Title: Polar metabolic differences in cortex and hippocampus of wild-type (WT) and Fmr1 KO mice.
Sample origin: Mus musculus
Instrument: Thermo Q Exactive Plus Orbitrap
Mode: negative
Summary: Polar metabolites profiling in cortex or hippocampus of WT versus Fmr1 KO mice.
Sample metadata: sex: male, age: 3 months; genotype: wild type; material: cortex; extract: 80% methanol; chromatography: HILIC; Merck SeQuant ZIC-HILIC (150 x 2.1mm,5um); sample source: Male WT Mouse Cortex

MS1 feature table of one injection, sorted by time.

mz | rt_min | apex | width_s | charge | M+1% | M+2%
216.089 | 15.93 | 4.9e4 | 12 | - | - | -
228.089 | 15.93 | 4.2e4 | 10 | - | - | -
116.024 | 15.96 | 3.8e4 | 15 | - | - | -
78.958 | 16.03 | 1.8e5 | 6 | - | - | -
129.091 | 16.10 | 2.1e5 | 10 | - | - | -
131.035 | 16.15 | 1.0e5 | 4 | - | - | -
94.992 | 16.18 | 2.8e5 | 12 | - | - | -
166.053 | 16.20 | 3.4e5 | 22 | - | - | -
121.028 | 16.22 | 2.8e5 | 61 | - | - | -
128.034 | 16.22 | 2.4e5 | 15 | - | - | -
134.035 | 16.35 | 1.6e5 | 22 | - | - | -
198.078 | 16.35 | 6.3e4 | 10 | - | - | -
150.030 | 16.35 | 4.4e4 | 39 | - | - | -
156.056 | 16.35 | 3.9e4 | 9 | - | - | -
184.062 | 16.35 | 3.8e4 | 10 | - | - | -
117.927 | 16.37 | 2.2e5 | 80 | - | - | -
172.062 | 16.37 | 7.3e4 | 12 | - | - | -
158.046 | 16.42 | 3.8e4 | 9 | - | - | -
83.024 | 16.44 | 3.9e5 | 6 | - | - | -
145.051 | 16.44 | 3.2e5 | 18 | - | - | -
122.035 | 16.44 | 2.9e5 | 15 | - | - | -
94.992 | 16.44 | 2.8e5 | 6 | - | - | -
148.051 | 16.44 | 2.7e5 | 18 | - | - | -
92.024 | 16.44 | 2.1e5 | 6 | - | - | -
131.035 | 16.44 | 1.8e5 | 10 | - | - | -
107.024 | 16.44 | 1.3e5 | 18 | - | - | -
149.046 | 16.44 | 1.0e5 | 13 | - | - | -
125.034 | 16.44 | 9.8e4 | 12 | - | - | -
146.035 | 16.44 | 9.1e4 | 12 | - | - | -
177.077 | 16.44 | 7.7e4 | 13 | - | - | -
138.066 | 16.44 | 6.9e4 | 12 | - | - | -
166.061 | 16.44 | 6.2e4 | 13 | - | - | -
139.050 | 16.44 | 6.2e4 | 12 | - | - | -
99.019 | 16.44 | 5.9e4 | 18 | - | - | -
120.019 | 16.44 | 5.8e4 | 10 | - | - | -
113.034 | 16.44 | 5.3e4 | 10 | - | - | -
191.057 | 16.44 | 4.9e4 | 12 | - | - | -
123.019 | 16.44 | 4.3e4 | 10 | - | - | -
132.019 | 16.44 | 4.1e4 | 4 | - | - | -
135.067 | 16.44 | 3.9e4 | 9 | - | - | -
151.061 | 16.44 | 3.8e4 | 10 | - | - | -
205.072 | 16.44 | 3.7e4 | 13 | - | - | -
